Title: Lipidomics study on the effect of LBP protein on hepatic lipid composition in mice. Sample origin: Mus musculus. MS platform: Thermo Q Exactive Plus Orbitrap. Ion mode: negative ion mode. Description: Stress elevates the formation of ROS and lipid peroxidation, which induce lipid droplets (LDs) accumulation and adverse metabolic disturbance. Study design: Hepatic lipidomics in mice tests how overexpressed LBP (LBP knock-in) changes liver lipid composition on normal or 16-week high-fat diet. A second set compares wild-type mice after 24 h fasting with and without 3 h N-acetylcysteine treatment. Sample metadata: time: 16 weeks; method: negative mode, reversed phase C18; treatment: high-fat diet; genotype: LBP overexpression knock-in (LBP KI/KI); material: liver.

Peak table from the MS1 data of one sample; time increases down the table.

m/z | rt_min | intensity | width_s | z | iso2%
360.9718 | 20.57 | 5.5e4 | 28 | - | -
877.8277 | 20.57 | 5.1e4 | 22 | - | -
936.7796 | 20.57 | 4.6e4 | 17 | - | -
838.7803 | 20.57 | 3.9e4 | 8 | - | -
637.8321 | 20.57 | 3.7e4 | 10 | - | -
775.8277 | 20.59 | 1.6e5 | 22 | - | -
934.7844 | 20.59 | 1.5e5 | 19 | - | -
494.6143 | 20.59 | 9.5e4 | 32 | - | -
911.8007 | 20.59 | 9.2e4 | 23 | - | -
828.8232 | 20.59 | 9.0e4 | 21 | - | -
428.9588 | 20.59 | 6.4e4 | 23 | - | -
1054.7759 | 20.59 | 5.9e4 | 15 | - | -
834.8391 | 20.59 | 5.7e4 | 15 | - | -
1268.7629 | 20.59 | 4.9e4 | 7 | - | -
443.8945 | 20.59 | 4.4e4 | 19 | - | -
316.0342 | 20.59 | 4.3e4 | 26 | - | -
205.0236 | 20.59 | 3.6e4 | 16 | - | -
634.8872 | 20.61 | 2.3e5 | 21 | 1 | -
996.8184 | 20.61 | 2.3e5 | 16 | - | -
798.8079 | 20.61 | 1.9e5 | 26 | - | -
866.7959 | 20.61 | 1.7e5 | 23 | - | -
730.8204 | 20.61 | 1.7e5 | 28 | - | -
922.8136 | 20.61 | 1.6e5 | 19 | 1 | -
747.8325 | 20.61 | 1.4e5 | 19 | 1 | 27
679.8451 | 20.61 | 1.2e5 | 19 | - | -
826.8499 | 20.61 | 1.2e5 | 15 | - | -
692.8507 | 20.61 | 1.1e5 | 25 | - | -
1012.7912 | 20.61 | 1.1e5 | 19 | - | -
920.8017 | 20.61 | 8.8e4 | 12 | - | -
766.8514 | 20.61 | 8.5e4 | 15 | - | -
761.8367 | 20.61 | 8.4e4 | 12 | - | -
892.7922 | 20.61 | 8.1e4 | 21 | - | -
567.9020 | 20.61 | 7.0e4 | 25 | - | -
906.8358 | 20.61 | 5.8e4 | 14 | - | -
818.8260 | 20.61 | 5.1e4 | 7 | - | -
812.8448 | 20.61 | 4.9e4 | 16 | - | -
322.8916 | 20.61 | 4.8e4 | 26 | - | -
681.8420 | 20.61 | 4.7e4 | 22 | - | -
705.8181 | 20.61 | 4.0e4 | 10 | - | -
870.7989 | 20.64 | 2.2e5 | 21 | - | -
944.8049 | 20.64 | 1.8e5 | 16 | - | -
1064.8049 | 20.64 | 1.6e5 | 15 | - | -
938.7872 | 20.64 | 1.4e5 | 19 | 1 | -
719.8542 | 20.64 | 1.2e5 | 16 | - | -
1002.7701 | 20.64 | 1.1e5 | 18 | - | -
1080.7788 | 20.64 | 1.0e5 | 12 | - | -
990.7988 | 20.64 | 1.0e5 | 22 | - | -
690.8752 | 20.64 | 9.9e4 | 11 | - | -
756.8175 | 20.64 | 9.8e4 | 22 | - | -
896.8095 | 20.64 | 8.0e4 | 16 | - | -
815.8188 | 20.64 | 7.6e4 | 21 | - | -
789.8473 | 20.64 | 7.2e4 | 5 | - | -
674.8575 | 20.64 | 7.2e4 | 18 | - | -
916.7940 | 20.64 | 7.1e4 | 7 | - | -
800.8429 | 20.64 | 7.0e4 | 7 | - | -
608.8880 | 20.64 | 6.9e4 | 18 | - | -
735.8294 | 20.64 | 6.9e4 | 23 | 1 | -
492.6137 | 20.64 | 6.8e4 | 44 | - | -
856.7698 | 20.64 | 5.4e4 | 14 | - | -
988.7879 | 20.64 | 5.0e4 | 12 | - | -
830.8280 | 20.64 | 4.0e4 | 17 | - | -
702.8742 | 20.66 | 1.9e5 | 19 | 1 | -
770.8612 | 20.66 | 1.3e5 | 19 | - | -
758.8616 | 20.66 | 1.2e5 | 10 | - | -
852.8145 | 20.66 | 1.0e5 | 16 | - | -
843.8143 | 20.66 | 1.0e5 | 25 | - | -
760.8368 | 20.66 | 9.4e4 | 25 | - | -
838.8479 | 20.66 | 9.2e4 | 22 | - | -
1132.7918 | 20.66 | 8.9e4 | 16 | - | -
1058.7872 | 20.66 | 8.2e4 | 11 | - | -
742.8468 | 20.66 | 7.9e4 | 15 | - | -
886.7738 | 20.66 | 7.2e4 | 23 | - | -
301.5446 | 20.66 | 7.2e4 | 34 | - | -
538.8796 | 20.66 | 6.8e4 | 23 | - | -
698.8654 | 20.66 | 6.7e4 | 19 | - | -
564.9335 | 20.66 | 5.7e4 | 19 | - | -
1126.7728 | 20.66 | 5.6e4 | 8 | - | -
1064.7421 | 20.66 | 5.5e4 | 12 | - | -
797.8349 | 20.66 | 4.8e4 | 15 | - | -
996.7596 | 20.66 | 4.4e4 | 15 | - | -
694.8560 | 20.66 | 4.2e4 | 8 | - | -
491.6151 | 20.66 | 4.2e4 | 23 | - | -
854.8261 | 20.68 | 2.4e5 | 21 | 1 | -
594.8510 | 20.68 | 1.5e5 | 19 | - | -
475.8835 | 20.68 | 1.0e5 | 30 | - | -
1006.7724 | 20.68 | 8.4e4 | 16 | - | -
472.9138 | 20.68 | 6.9e4 | 29 | - | -
984.7801 | 20.68 | 6.6e4 | 11 | - | -
1138.7391 | 20.68 | 6.2e4 | 14 | - | -
499.9143 | 20.68 | 6.2e4 | 23 | - | -
673.8280 | 20.68 | 5.3e4 | 40 | - | -
732.8560 | 20.68 | 4.0e4 | 10 | - | -
876.8175 | 20.71 | 2.7e5 | 18 | - | -
332.9197 | 20.71 | 2.2e5 | 32 | - | -
662.8333 | 20.71 | 2.1e5 | 27 | 1 | -
572.8494 | 20.71 | 1.1e5 | 33 | - | -
624.8641 | 20.71 | 1.1e5 | 29 | - | -
750.7989 | 20.71 | 1.0e5 | 23 | - | -
363.9401 | 20.71 | 1.0e5 | 33 | - | -
912.7866 | 20.71 | 9.7e4 | 19 | - | -
